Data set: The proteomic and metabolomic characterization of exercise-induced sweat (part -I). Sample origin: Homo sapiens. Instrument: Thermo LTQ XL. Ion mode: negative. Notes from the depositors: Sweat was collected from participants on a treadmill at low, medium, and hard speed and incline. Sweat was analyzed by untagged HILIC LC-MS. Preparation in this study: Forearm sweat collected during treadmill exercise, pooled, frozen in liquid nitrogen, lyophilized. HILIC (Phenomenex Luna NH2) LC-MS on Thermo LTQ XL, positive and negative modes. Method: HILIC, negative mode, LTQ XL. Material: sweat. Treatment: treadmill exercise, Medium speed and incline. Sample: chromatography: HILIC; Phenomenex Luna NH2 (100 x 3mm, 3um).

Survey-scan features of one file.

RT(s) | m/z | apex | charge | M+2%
921 | 129.056 | 4.5e4 | - | -
922 | 186.793 | 2.8e4 | - | -
924 | 128.960 | 3.6e4 | - | -
926 | 121.030 | 3.2e4 | - | -
928 | 135.030 | 3.6e4 | - | -
929 | 128.960 | 2.5e4 | - | -
929 | 186.792 | 2.9e4 | - | -
930 | 128.036 | 3.2e4 | - | -
931 | 186.809 | 3.0e4 | - | -
932 | 121.030 | 2.6e4 | - | -
933 | 135.031 | 2.4e4 | - | -
935 | 193.056 | 2.4e4 | - | -
936 | 257.071 | 4.1e4 | - | -
937 | 135.030 | 3.2e4 | - | -
938 | 257.070 | 3.2e4 | - | -
939 | 128.960 | 3.8e4 | - | -
940 | 193.054 | 2.6e4 | - | -
941 | 186.809 | 3.2e4 | - | -
943 | 257.071 | 4.7e4 | - | -
943 | 135.031 | 3.2e4 | - | -
944 | 128.036 | 2.8e4 | - | -
944 | 128.960 | 3.2e4 | - | -
944 | 247.041 | 3.2e4 | - | -
951 | 121.030 | 2.6e4 | - | -
954 | 186.807 | 2.5e4 | - | -
955 | 135.031 | 3.2e4 | - | -
956 | 121.030 | 2.8e4 | - | -
956 | 186.789 | 3.5e4 | - | -
960 | 135.030 | 2.4e4 | - | -
962 | 257.071 | 3.6e4 | - | -
963 | 257.069 | 4.0e4 | - | -
965 | 166.015 | 3.1e4 | - | -
966 | 135.031 | 3.3e4 | - | -
970 | 257.070 | 5.3e4 | - | -
973 | 186.803 | 3.5e4 | - | -
975 | 128.960 | 4.0e4 | - | -
977 | 186.817 | 3.2e4 | - | -
980 | 257.071 | 4.0e4 | - | -
980 | 193.055 | 2.8e4 | - | -
981 | 257.069 | 3.6e4 | - | -
982 | 186.803 | 3.0e4 | - | -
982 | 128.960 | 3.7e4 | - | -
983 | 257.071 | 4.3e4 | - | -
983 | 193.053 | 2.6e4 | - | -
986 | 186.805 | 3.1e4 | - | -
989 | 247.041 | 2.8e4 | - | -
991 | 135.031 | 3.3e4 | - | -
993 | 186.812 | 3.4e4 | - | -
995 | 166.015 | 2.3e4 | - | -
997 | 128.960 | 4.3e4 | - | -
1000 | 128.036 | 3.0e4 | - | -
1002 | 121.030 | 2.7e4 | - | -
1002 | 128.960 | 3.0e4 | - | -
1004 | 186.812 | 3.2e4 | - | -
1007 | 135.030 | 2.9e4 | - | -
1007 | 128.960 | 4.1e4 | - | -
1008 | 193.055 | 2.3e4 | - | -
1012 | 257.071 | 4.8e4 | - | -
1016 | 186.794 | 2.9e4 | - | -
1020 | 193.055 | 2.8e4 | - | -
1023 | 115.040 | 2.3e4 | - | -
1027 | 257.070 | 4.5e4 | - | -
1027 | 186.795 | 2.4e4 | - | -
1028 | 128.960 | 4.0e4 | - | -
1031 | 186.812 | 2.9e4 | - | -
1034 | 129.056 | 4.4e4 | - | -
1035 | 135.030 | 2.3e4 | - | -
1037 | 128.960 | 3.1e4 | - | -
1047 | 100.961 | 4.3e4 | - | -
1049 | 128.960 | 4.4e4 | - | -
1049 | 129.056 | 4.1e4 | - | -
1049 | 137.009 | 3.0e4 | - | -
1051 | 186.816 | 2.8e4 | - | -
1054 | 186.810 | 2.7e4 | - | -
1054 | 128.036 | 2.6e4 | - | -
1055 | 257.070 | 4.6e4 | - | -
1057 | 100.961 | 4.0e4 | - | -
1060 | 186.816 | 2.8e4 | - | -
1060 | 100.961 | 3.7e4 | - | -
1062 | 129.056 | 4.2e4 | - | -
1064 | 128.036 | 2.3e4 | - | -
1064 | 186.807 | 2.8e4 | - | -
1067 | 128.960 | 3.9e4 | - | -
1068 | 129.056 | 3.2e4 | - | -
1071 | 193.054 | 2.3e4 | - | -
1071 | 100.961 | 4.5e4 | - | -
1072 | 129.056 | 3.9e4 | - | -
1074 | 166.015 | 2.4e4 | - | -
1076 | 129.056 | 3.8e4 | - | -
1077 | 186.809 | 3.1e4 | - | -
1079 | 186.791 | 3.3e4 | - | -
1080 | 186.805 | 2.8e4 | - | -
1080 | 128.036 | 3.0e4 | - | -
1082 | 186.797 | 2.7e4 | - | -
1082 | 186.819 | 2.5e4 | - | -
1085 | 186.792 | 2.8e4 | - | -
1090 | 257.070 | 5.1e4 | - | -
1090 | 186.791 | 2.5e4 | - | -
1097 | 186.801 | 3.0e4 | - | -
1099 | 121.030 | 2.1e4 | - | -
